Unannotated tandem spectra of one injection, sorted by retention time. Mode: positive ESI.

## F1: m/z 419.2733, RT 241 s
strong (>30%): 213.111 227.128 231.123 245.138 383.205 401.217
medium (5-30%): 157.085 171.102 175.093 189.110 214.115 228.132 232.127 246.142 259.154 261.110 286.129 287.128 298.161 384.207 402.222 403.228

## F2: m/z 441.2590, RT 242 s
strong (>30%): 93.070 117.093 129.017 151.115 153.092 165.093 211.125 239.162 241.094 253.098 257.080 259.096 295.089 303.188 305.134 322.144 361.249 394.259 405.259 421.175 425.310 439.191

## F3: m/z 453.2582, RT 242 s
strong (>30%): 451.270
medium (5-30%): 134.954 141.095 191.106 204.075 221.118 258.098 259.099 265.183 271.037 291.087 326.660 331.138 333.126 393.217 416.280 433.204 434.211 435.213 436.300 443.146 451.231

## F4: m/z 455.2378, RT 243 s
strong (>30%): 100.966 105.026 159.116 163.073 184.126 195.098 197.015 201.183 258.098 261.112 269.040 271.076 275.143 287.155 291.179 298.124 319.191 326.178 336.179 355.123 452.273 453.208

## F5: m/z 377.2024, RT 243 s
strong (>30%): 258.101
medium (5-30%): 179.001 259.102 277.075 295.085
weak (<5%): 105.034 160.989

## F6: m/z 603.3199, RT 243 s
strong (>30%): 261.111 365.136 366.140
medium (5-30%): 134.071 147.083 147.114 149.067 184.069 203.916 206.071 221.121 278.060 283.093 363.174 365.187 367.143 367.219 368.235 409.227 420.057 487.188 503.142

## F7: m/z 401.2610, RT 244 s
strong (>30%): 101.060 125.100 157.085 163.071 209.121 211.099 213.113 217.146 227.127 228.130 245.138 253.142 258.101 367.275 381.227 383.206 387.241 399.106 399.177
medium (5-30%): 123.045 242.160 376.218

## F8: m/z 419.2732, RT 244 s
strong (>30%): 213.113 227.129 245.137 387.238 401.217
medium (5-30%): 125.094 157.087 163.074 171.101 181.053 214.114 217.142 228.129 231.122 258.103 301.161 302.142 383.206 384.213 402.218 403.220 417.227

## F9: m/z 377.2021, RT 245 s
strong (>30%): 258.101
medium (5-30%): 183.099 259.114 277.073 295.083 359.198 375.180 375.222
weak (<5%): 191.057 197.011 209.060 219.139 312.173

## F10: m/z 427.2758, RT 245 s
strong (>30%): 91.053 95.048 105.066 124.050 125.096 149.091 149.998 180.074 183.118 190.137 199.151 203.190 205.045 227.125 247.183 271.177 307.166 310.122 313.178 356.142 377.264 395.273

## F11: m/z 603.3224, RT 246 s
strong (>30%): 261.109 365.135
medium (5-30%): 123.081 136.087 251.091 259.090 262.113 308.687 323.190 353.876 363.178 365.190 365.238 366.139 367.132 369.156 369.196 376.226 438.225 565.326 571.368 601.330

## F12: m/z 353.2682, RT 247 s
strong (>30%): 351.213
medium (5-30%): 101.060 125.093 135.044 153.096 183.096 183.118 206.082 217.162 218.083 226.033 229.188 233.130 239.171 259.104 291.195 293.203 306.184 334.201 341.159 351.141 351.269

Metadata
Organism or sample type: Homo sapiens
MS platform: maXis
Sample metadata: material: skin swab
Study: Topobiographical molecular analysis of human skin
